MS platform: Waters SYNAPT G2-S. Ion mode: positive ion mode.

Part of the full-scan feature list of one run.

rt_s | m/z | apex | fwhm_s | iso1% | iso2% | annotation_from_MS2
201 | 304.212 | 5.2e4 | 16 | - | - |
201 | 272.186 | 4.9e4 | 20 | 14 | - |
201 | 330.227 | 3.8e4 | 15 | - | - |
201 | 130.066 | 4.6e3 | 28 | - | - |
205 | 284.186 | 8.9e4 | 16 | 15 | - |
205 | 387.162 | 6.2e3 | 16 | 17 | - |
205 | 287.147 | 3.8e3 | 33 | - | - |
208 | 462.233 | 1.2e4 | 23 | 25 | - |
208 | 385.146 | 1.0e4 | 33 | 21 | - |
208 | 203.070 | 9.8e3 | 15 | - | - |
208 | 454.207 | 8.3e3 | 15 | - | - |
208 | 332.243 | 3.8e3 | 12 | - | - |
208 | 371.167 | 2.4e3 | 20 | - | - |
213 | 411.198 | 1.7e4 | 13 | - | - |
213 | 221.079 | 1.3e4 | 16 | - | - |
213 | 293.146 | 1.0e4 | 32 | - | - |
213 | 181.086 | 8.8e3 | 16 | - | - |
213 | 135.081 | 5.1e3 | 16 | - | - |
213 | 235.169 | 4.7e3 | 20 | - | - |
213 | 177.164 | 4.6e3 | 13 | - | - |
213 | 237.044 | 3.8e3 | 16 | - | - |
213 | 455.224 | 3.8e3 | 45 | - | - |
213 | 423.127 | 3.5e3 | 16 | - | - |
213 | 330.137 | 2.5e3 | 23 | - | - |
216 | 225.110 | 8.0e3 | 16 | - | - |
216 | 305.185 | 3.3e3 | 20 | - | - |
221 | 170.061 | 3.1e5 | 13 | - | - |
221 | 115.055 | 1.3e4 | 16 | - | - |
221 | 423.162 | 3.4e3 | 40 | - | - |
221 | 149.060 | 2.4e3 | 32 | - | - |
225 | 344.243 | 1.8e4 | 16 | - | - |
225 | 471.219 | 1.2e4 | 16 | 20 | - |
225 | 359.131 | 9.2e3 | 20 | - | - |
225 | 304.157 | 3.6e3 | 20 | - | - |
225 | 231.136 | 3.1e3 | 25 | - | - |
225 | 191.143 | 3.1e3 | 20 | - | - |
229 | 483.146 | 2.0e4 | 23 | 19 | - |
229 | 302.196 | 7.7e3 | 20 | 20 | - |
229 | 267.121 | 6.3e3 | 20 | - | - |
229 | 203.070 | 3.3e3 | 15 | - | - |
229 | 307.116 | 2.5e3 | 23 | - | - |
229 | 316.211 | 2.5e3 | 25 | - | - |
233 | 383.131 | 6.8e4 | 16 | 17 | - |
233 | 131.050 | 2.0e4 | 12 | - | - |
233 | 481.131 | 1.4e4 | 12 | - | - |
233 | 103.055 | 1.2e4 | 15 | - | - |
233 | 207.100 | 6.1e3 | 25 | - | - |
233 | 223.096 | 4.9e3 | 16 | - | - |
233 | 165.055 | 4.4e3 | 16 | - | - |
233 | 167.107 | 2.3e3 | 16 | - | - |
236 | 425.143 | 6.5e3 | 12 | - | - |
236 | 233.117 | 6.2e3 | 20 | - | - |
236 | 185.116 | 3.1e3 | 15 | - | - |
236 | 407.132 | 2.9e3 | 15 | 25 | - |
236 | 137.060 | 2.8e3 | 23 | - | - |
241 | 273.075 | 1.3e4 | 15 | - | - |
241 | 354.227 | 6.6e3 | 28 | - | - |
241 | 199.180 | 3.7e3 | 20 | - | - |
244 | 311.147 | 4.2e3 | 21 | - | - |
249 | 265.105 | 3.9e3 | 40 | 16 | - |
249 | 326.195 | 2.8e3 | 16 | - | - |
249 | 339.142 | 2.5e3 | 16 | - | - |
253 | 197.081 | 1.5e4 | 16 | - | - | C10H13O4+
253 | 161.060 | 9.7e3 | 25 | - | - |
253 | 233.076 | 8.1e3 | 20 | - | - |
253 | 133.065 | 3.7e3 | 16 | - | - |
253 | 399.162 | 3.7e3 | 16 | - | - |
253 | 358.222 | 3.5e3 | 16 | - | - |
253 | 333.131 | 3.0e3 | 25 | - | - |
253 | 454.206 | 2.9e3 | 20 | 22 | - |
253 | 431.131 | 2.4e3 | 33 | - | - |
253 | 476.188 | 2.3e3 | 16 | - | - |
257 | 267.120 | 3.3e3 | 23 | - | - |
261 | 274.202 | 1.5e4 | 20 | - | - |
261 | 397.146 | 4.1e3 | 20 | - | - |
264 | 130.066 | 5.3e4 | 20 | - | - | C9H8N+
264 | 315.129 | 1.1e4 | 15 | - | - |
264 | 328.212 | 7.8e3 | 12 | - | - |
264 | 185.024 | 3.2e3 | 20 | - | - |
264 | 265.122 | 3.0e3 | 12 | - | - |
269 | 369.152 | 1.6e6 | 13 | 15 | - | C16H26NaO8+
269 | 293.147 | 8.5e5 | 20 | - | - |
269 | 271.165 | 2.4e5 | 12 | 12 | - |
269 | 311.149 | 1.4e5 | 13 | - | - | C16H23O6+
269 | 130.050 | 4.5e4 | 12 | - | - |
269 | 385.124 | 4.5e4 | 13 | - | - |
269 | 265.143 | 3.6e4 | 17 | - | - |
269 | 135.117 | 3.4e4 | 17 | - | - |
269 | 254.139 | 3.2e4 | 20 | - | - |
269 | 129.067 | 2.5e4 | 12 | - | - |
269 | 147.077 | 2.4e4 | 12 | - | - |
269 | 193.120 | 2.4e4 | 13 | - | - |
269 | 107.086 | 2.3e4 | 17 | - | - |
269 | 153.128 | 2.2e4 | 23 | - | - |
269 | 247.133 | 1.9e4 | 20 | - | - |
269 | 193.062 | 1.8e4 | 13 | - | - |
269 | 125.097 | 1.8e4 | 17 | 9 | - |
269 | 391.133 | 1.6e4 | 13 | - | - |
269 | 275.128 | 1.5e4 | 28 | - | - |
269 | 283.154 | 1.5e4 | 20 | - | - |
269 | 184.057 | 1.3e4 | 13 | - | - |
269 | 295.152 | 1.3e4 | 12 | - | - |
269 | 400.081 | 1.2e4 | 17 | - | - |
269 | 231.138 | 6.8e3 | 23 | - | - |
269 | 253.155 | 6.5e3 | 12 | - | - |
269 | 105.070 | 6.0e3 | 17 | - | - |
269 | 118.066 | 5.8e3 | 17 | - | - |
269 | 219.138 | 5.3e3 | 20 | - | - |
269 | 163.112 | 3.7e3 | 20 | - | - |
269 | 223.132 | 3.6e3 | 28 | - | - |
269 | 172.977 | 3.6e3 | 17 | - | - |
269 | 145.102 | 3.2e3 | 17 | - | - |
269 | 201.127 | 3.2e3 | 17 | - | - |
269 | 159.117 | 3.2e3 | 17 | - | - |
269 | 199.021 | 3.2e3 | 23 | - | - |
269 | 147.117 | 3.1e3 | 17 | - | - |
269 | 165.128 | 3.0e3 | 17 | - | - |
269 | 205.122 | 2.7e3 | 28 | - | - |
269 | 202.067 | 2.5e3 | 21 | - | - |
269 | 409.182 | 2.4e3 | 35 | - | - |
269 | 263.067 | 2.4e3 | 25 | - | - |
269 | 203.107 | 2.3e3 | 28 | - | - |
273 | 429.172 | 9.5e4 | 20 | 17 | 3 |
273 | 371.167 | 1.1e4 | 17 | - | - |
273 | 445.142 | 9.4e3 | 12 | 13 | - |
273 | 509.161 | 9.2e3 | 17 | - | - |
273 | 197.081 | 7.0e3 | 25 | - | - |
273 | 223.073 | 6.9e3 | 25 | - | - |
273 | 149.133 | 5.8e3 | 12 | - | - |
273 | 253.141 | 5.0e3 | 21 | - | - |
273 | 195.138 | 3.8e3 | 23 | - | - |
273 | 177.128 | 2.7e3 | 17 | - | - |
281 | 235.133 | 2.6e3 | 25 | - | - |
286 | 369.152 | 4.2e5 | 15 | 15 | - | C16H26NaO8+
286 | 311.149 | 2.4e4 | 20 | - | - |
286 | 193.062 | 2.4e4 | 23 | - | - |
286 | 391.133 | 1.8e4 | 15 | - | - |
286 | 385.122 | 1.8e4 | 23 | - | - |
286 | 184.057 | 1.0e4 | 23 | - | - |
286 | 135.118 | 9.0e3 | 15 | - | - |
286 | 193.120 | 7.6e3 | 20 | - | - |
286 | 286.201 | 7.2e3 | 15 | 14 | - |
286 | 247.133 | 5.9e3 | 15 | - | - |
286 | 294.141 | 2.5e3 | 28 | - | - |
289 | 328.212 | 9.4e3 | 20 | 20 | - |
289 | 333.131 | 5.9e3 | 28 | - | - |
293 | 121.065 | 4.3e3 | 20 | - | - |
293 | 165.090 | 2.4e3 | 28 | - | - |
297 | 411.162 | 2.7e3 | 20 | 16 | - |
301 | 330.227 | 1.4e5 | 16 | - | - |
301 | 452.191 | 4.0e3 | 23 | - | - |
301 | 413.141 | 3.1e3 | 13 | - | - |
305 | 303.086 | 3.6e4 | 16 | 19 | - |
305 | 267.120 | 3.3e4 | 16 | - | - |
305 | 501.099 | 1.1e4 | 24 | - | - |
305 | 180.102 | 4.6e3 | 16 | - | - |
305 | 209.117 | 4.2e3 | 21 | - | - |
305 | 305.186 | 2.8e3 | 28 | 17 | - |
309 | 297.167 | 3.4e3 | 23 | - | - |
314 | 450.175 | 7.0e3 | 28 | - | - | C22H28NO9+
314 | 195.912 | 4.4e3 | 88 | - | - |
317 | 137.988 | 3.9e3 | 226 | - | - |
320 | 286.201 | 1.1e6 | 12 | 14 | - |
320 | 227.128 | 3.6e4 | 12 | - | - |
320 | 407.163 | 8.0e3 | 12 | - | - |
320 | 249.110 | 6.3e3 | 12 | - | - |
320 | 429.173 | 3.3e3 | 15 | - | - |
320 | 190.933 | 2.4e3 | 189 | - | - |
325 | 113.964 | 2.9e3 | 226 | - | - |
333 | 463.157 | 3.9e4 | 21 | - | - |
333 | 330.227 | 1.8e4 | 12 | - | - |
333 | 247.133 | 6.1e3 | 21 | - | - |
333 | 115.055 | 4.9e3 | 16 | - | - |
337 | 180.102 | 4.0e3 | 16 | - | - |
337 | 245.080 | 2.9e3 | 20 | - | - |
342 | 328.212 | 1.4e4 | 12 | - | - |
342 | 409.146 | 3.2e3 | 25 | - | - |
345 | 295.154 | 3.1e3 | 15 | - | - |
345 | 345.187 | 2.5e3 | 12 | - | - |
349 | 286.201 | 9.8e4 | 12 | - | - |
349 | 130.050 | 1.0e4 | 15 | - | - |
349 | 125.096 | 4.1e3 | 15 | - | - |
353 | 452.190 | 4.0e4 | 17 | - | - |
353 | 276.159 | 3.2e4 | 28 | - | - |
353 | 290.175 | 1.0e4 | 17 | - | - |
353 | 474.172 | 7.1e3 | 37 | - | - |
353 | 267.122 | 5.1e3 | 24 | - | - |
353 | 425.177 | 4.6e3 | 32 | - | - |
353 | 501.228 | 2.9e3 | 17 | - | - |
357 | 298.201 | 7.0e3 | 17 | - | - |
357 | 369.151 | 6.4e3 | 24 | - | - |
357 | 450.176 | 5.4e3 | 24 | - | - |
357 | 372.238 | 5.4e3 | 20 | - | - |
357 | 499.213 | 3.1e3 | 24 | - | - |
357 | 269.136 | 2.8e3 | 37 | - | - |
357 | 130.066 | 2.6e3 | 20 | - | - |
362 | 330.227 | 1.8e5 | 17 | 33 | 7 |
362 | 288.217 | 3.4e4 | 25 | - | - |
362 | 356.243 | 2.4e4 | 17 | - | - |
362 | 431.185 | 7.5e3 | 20 | - | - |
362 | 247.133 | 6.4e3 | 22 | - | - |
362 | 293.136 | 6.4e3 | 29 | - | - |
362 | 469.203 | 4.5e3 | 17 | - | - |
362 | 201.128 | 3.9e3 | 17 | - | - |
362 | 187.112 | 3.2e3 | 17 | - | - |
365 | 435.198 | 1.2e4 | 17 | - | - |
365 | 411.198 | 9.4e3 | 17 | - | - |
365 | 201.164 | 4.1e3 | 42 | - | - |
365 | 385.146 | 3.0e3 | 32 | - | - |
365 | 177.164 | 2.9e3 | 42 | - | - |
365 | 435.161 | 2.8e3 | 20 | - | - |
365 | 235.168 | 2.4e3 | 41 | - | - |
365 | 219.174 | 2.4e3 | 20 | - | - |
370 | 310.201 | 2.2e6 | 16 | 17 | - |
370 | 464.191 | 6.2e5 | 12 | - | - | C23H30NO9+
370 | 347.222 | 1.0e5 | 20 | - | - |
370 | 563.245 | 6.7e4 | 25 | - | - |
370 | 251.128 | 5.6e4 | 16 | 13 | - |
370 | 329.211 | 5.2e4 | 20 | - | - |
370 | 145.065 | 3.7e4 | 25 | - | - |
370 | 466.198 | 2.7e4 | 37 | - | - |
370 | 313.216 | 2.5e4 | 29 | 31 | - |
370 | 308.185 | 2.4e4 | 17 | - | - |
370 | 271.205 | 1.8e4 | 25 | - | - |
370 | 507.257 | 1.3e4 | 34 | - | - |
370 | 349.236 | 1.2e4 | 32 | - | - |
370 | 365.232 | 1.1e4 | 34 | - | - |
370 | 115.055 | 9.9e3 | 16 | - | - |
370 | 332.184 | 8.9e3 | 20 | 15 | - |
370 | 273.109 | 8.6e3 | 24 | - | - |
370 | 229.086 | 7.6e3 | 16 | - | - |
370 | 282.111 | 7.5e3 | 20 | - | - |
370 | 299.201 | 7.1e3 | 29 | - | - |
370 | 455.188 | 6.8e3 | 20 | 22 | - |
370 | 131.086 | 5.9e3 | 20 | - | - |
370 | 377.195 | 4.8e3 | 24 | - | - |
370 | 269.190 | 4.7e3 | 16 | - | - |
370 | 117.070 | 4.6e3 | 16 | - | - |
370 | 119.086 | 3.3e3 | 66 | - | - |
370 | 161.096 | 3.0e3 | 16 | - | - |
370 | 471.220 | 3.0e3 | 20 | - | - |
370 | 105.070 | 2.8e3 | 32 | - | - |
374 | 300.217 | 7.1e5 | 12 | 15 | - | C16H30NO4+
374 | 253.143 | 1.3e4 | 20 | 17 | - |
374 | 449.177 | 1.2e4 | 12 | - | - |
374 | 478.170 | 9.1e3 | 29 | - | - |
374 | 263.126 | 6.5e3 | 29 | - | - |
374 | 453.208 | 5.7e3 | 51 | - | - |
374 | 322.199 | 5.2e3 | 29 | - | - |
374 | 527.246 | 4.9e3 | 17 | - | - |
374 | 151.112 | 4.4e3 | 34 | - | - |
374 | 429.172 | 4.3e3 | 17 | - | - |
374 | 275.126 | 4.0e3 | 63 | - | - |
374 | 159.117 | 3.7e3 | 78 | - | - |
374 | 508.154 | 3.3e3 | 29 | - | - |
374 | 233.154 | 3.3e3 | 20 | - | - |
374 | 187.148 | 3.2e3 | 17 | - | - |
374 | 527.276 | 2.7e3 | 16 | - | - |
377 | 330.227 | 2.9e4 | 16 | - | - |
377 | 292.191 | 1.3e4 | 34 | - | - |
377 | 297.167 | 9.4e3 | 24 | - | - |
377 | 409.146 | 7.1e3 | 16 | - | - |
377 | 351.141 | 3.9e3 | 20 | - | - |
377 | 348.216 | 3.8e3 | 12 | - | - |
377 | 217.032 | 3.4e3 | 44 | - | - |
377 | 205.159 | 2.5e3 | 34 | - | - |
382 | 288.159 | 2.2e5 | 24 | 15 | - | C17H22NO3+
382 | 365.120 | 6.3e4 | 12 | - | - |
382 | 505.239 | 3.5e4 | 17 | 26 | - |
382 | 285.181 | 2.3e4 | 17 | - | - |
382 | 310.141 | 2.0e4 | 37 | 20 | - |
382 | 203.070 | 1.4e4 | 29 | 13 | - |
382 | 253.195 | 1.2e4 | 17 | - | - |
382 | 358.258 | 1.1e4 | 17 | 24 | - |
382 | 300.158 | 1.1e4 | 25 | 23 | - |
382 | 149.096 | 1.0e4 | 25 | - | - |
382 | 121.102 | 9.3e3 | 29 | - | - |
382 | 189.089 | 7.2e3 | 17 | - | - |
382 | 411.162 | 6.0e3 | 29 | - | - |
382 | 237.110 | 5.2e3 | 17 | - | - |
382 | 531.204 | 4.9e3 | 20 | - | - |
382 | 165.091 | 4.6e3 | 37 | - | - |
382 | 167.107 | 3.6e3 | 25 | - | - |
382 | 133.102 | 3.2e3 | 58 | - | - |
382 | 281.173 | 2.4e3 | 29 | - | - |
382 | 233.116 | 2.3e3 | 33 | - | - |
386 | 201.055 | 9.9e4 | 13 | - | - |
386 | 290.142 | 1.4e4 | 33 | - | - |
386 | 289.218 | 1.2e4 | 25 | - | - |
386 | 171.044 | 6.2e3 | 17 | - | - |
386 | 333.244 | 3.8e3 | 17 | - | - |
386 | 290.177 | 3.5e3 | 29 | - | - |
386 | 398.253 | 3.4e3 | 21 | - | - |
386 | 551.282 | 3.3e3 | 20 | - | - |
386 | 207.102 | 3.0e3 | 46 | - | - |
386 | 302.139 | 2.3e3 | 29 | - | - |
386 | 235.132 | 2.3e3 | 49 | - | - |
386 | 130.050 | 2.3e3 | 37 | - | - |
391 | 367.136 | 7.4e4 | 25 | 16 | - |
391 | 287.201 | 5.3e4 | 29 | - | - |
391 | 457.203 | 2.7e4 | 21 | - | - |
391 | 503.224 | 1.9e4 | 25 | - | - |
391 | 199.022 | 1.7e4 | 22 | - | - |
391 | 267.123 | 1.4e4 | 29 | - | - |
391 | 277.143 | 1.0e4 | 17 | - | - |
391 | 353.157 | 1.0e4 | 20 | - | - |
391 | 478.206 | 9.7e3 | 17 | - | - |
391 | 302.175 | 7.2e3 | 49 | - | - |
391 | 354.227 | 7.0e3 | 25 | - | - |
391 | 549.266 | 5.8e3 | 25 | - | - |
391 | 389.119 | 5.6e3 | 22 | - | - |
391 | 269.191 | 5.5e3 | 25 | - | - |
391 | 413.178 | 5.4e3 | 25 | 27 | - |
391 | 191.106 | 4.7e3 | 24 | - | - |
391 | 162.113 | 4.4e3 | 25 | - | - |
391 | 481.206 | 4.4e3 | 41 | - | - |
391 | 349.199 | 4.0e3 | 12 | - | - |
391 | 147.117 | 3.7e3 | 46 | - | - |
391 | 123.117 | 3.7e3 | 25 | - | - |
391 | 298.142 | 3.6e3 | 29 | - | - |
391 | 172.977 | 3.5e3 | 33 | - | - |
391 | 223.169 | 3.4e3 | 41 | - | - |
391 | 247.169 | 3.0e3 | 21 | - | - |
391 | 237.148 | 3.0e3 | 37 | - | - |
391 | 381.189 | 2.9e3 | 25 | - | - |
391 | 315.230 | 2.8e3 | 29 | - | - |
391 | 147.080 | 2.6e3 | 44 | - | - |
391 | 232.997 | 2.6e3 | 37 | - | - |
394 | 354.100 | 1.8e5 | 17 | - | - | C16H20NO6S+
394 | 356.243 | 1.2e5 | 12 | 19 | - |
394 | 274.144 | 8.7e4 | 25 | 16 | - |
394 | 296.126 | 3.9e4 | 22 | 17 | - |
394 | 344.243 | 1.7e4 | 29 | - | - |
394 | 490.206 | 1.1e4 | 25 | 22 | - |
394 | 529.261 | 9.6e3 | 20 | - | - |
394 | 412.284 | 8.9e3 | 17 | - | - |
394 | 189.055 | 5.4e3 | 25 | - | - |
394 | 430.295 | 5.0e3 | 29 | - | - |
394 | 272.129 | 4.4e3 | 29 | - | - |
394 | 488.297 | 4.1e3 | 29 | - | - |
394 | 437.177 | 3.9e3 | 34 | - | - |
394 | 265.142 | 3.5e3 | 22 | - | - |
394 | 299.236 | 3.3e3 | 17 | - | - |
399 | 355.262 | 5.1e3 | 37 | - | - |
399 | 483.219 | 2.7e3 | 34 | - | - |
403 | 360.274 | 1.5e4 | 32 | - | - |
403 | 437.214 | 1.2e4 | 17 | - | - |
403 | 204.087 | 3.8e3 | 20 | - | - |
403 | 360.217 | 2.8e3 | 17 | - | - |
403 | 203.180 | 2.8e3 | 25 | - | - |
406 | 314.233 | 1.0e6 | 12 | 16 | - |
406 | 338.232 | 4.0e4 | 12 | - | - |
406 | 213.146 | 1.1e4 | 12 | - | - |
406 | 277.141 | 9.3e3 | 16 | - | - |
406 | 316.193 | 8.4e3 | 12 | - | - |
406 | 451.194 | 8.1e3 | 20 | 24 | - |
406 | 342.173 | 7.4e3 | 16 | - | - |
406 | 316.157 | 6.6e3 | 20 | - | - |
406 | 326.233 | 6.1e3 | 16 | - | - |
406 | 153.128 | 5.1e3 | 16 | - | - |
406 | 318.173 | 4.7e3 | 32 | - | - |
406 | 446.289 | 3.3e3 | 20 | - | - |
411 | 219.174 | 2.0e4 | 17 | - | - |
411 | 300.159 | 1.3e4 | 13 | - | - |
411 | 391.135 | 1.2e4 | 17 | - | - |
411 | 412.284 | 9.2e3 | 17 | - | - |
411 | 591.313 | 8.8e3 | 20 | - | - |
411 | 324.157 | 4.8e3 | 25 | - | - |
411 | 326.137 | 2.9e3 | 37 | - | - |
411 | 465.209 | 2.6e3 | 41 | - | - |
415 | 358.258 | 8.8e4 | 13 | 22 | - |
415 | 257.226 | 2.3e4 | 17 | - | - |
415 | 441.209 | 2.2e4 | 20 | - | - |
415 | 369.151 | 1.6e4 | 12 | - | - |
415 | 386.290 | 7.5e3 | 32 | - | - |
415 | 439.193 | 6.5e3 | 41 | - | - |
415 | 227.070 | 4.9e3 | 22 | - | - |
415 | 354.134 | 4.4e3 | 25 | - | - |
415 | 257.156 | 3.0e3 | 25 | - | - |
415 | 323.183 | 2.9e3 | 42 | - | - |
415 | 189.164 | 2.8e3 | 49 | - | - |
415 | 265.178 | 2.7e3 | 25 | - | - |
415 | 281.173 | 2.3e3 | 17 | - | - |
419 | 209.117 | 1.7e5 | 13 | - | - |
419 | 251.128 | 1.6e4 | 17 | - | - |
419 | 261.110 | 1.6e4 | 17 | - | - |
419 | 318.208 | 5.6e3 | 25 | - | - |
423 | 328.248 | 4.5e5 | 17 | 16 | - |
423 | 489.245 | 1.2e5 | 20 | - | - |
423 | 255.211 | 1.0e5 | 17 | - | - | C19H27+
423 | 553.293 | 2.3e4 | 25 | - | - |
423 | 437.214 | 2.3e4 | 17 | - | - |
423 | 340.248 | 1.0e4 | 17 | - | - |
423 | 215.180 | 7.2e3 | 17 | - | - |
423 | 413.178 | 6.7e3 | 17 | - | - |
423 | 199.148 | 6.1e3 | 24 | - | - |
423 | 145.102 | 4.3e3 | 25 | - | - |
423 | 393.151 | 4.1e3 | 20 | - | - |
423 | 203.180 | 4.1e3 | 17 | - | - |
423 | 479.224 | 3.2e3 | 29 | - | - |
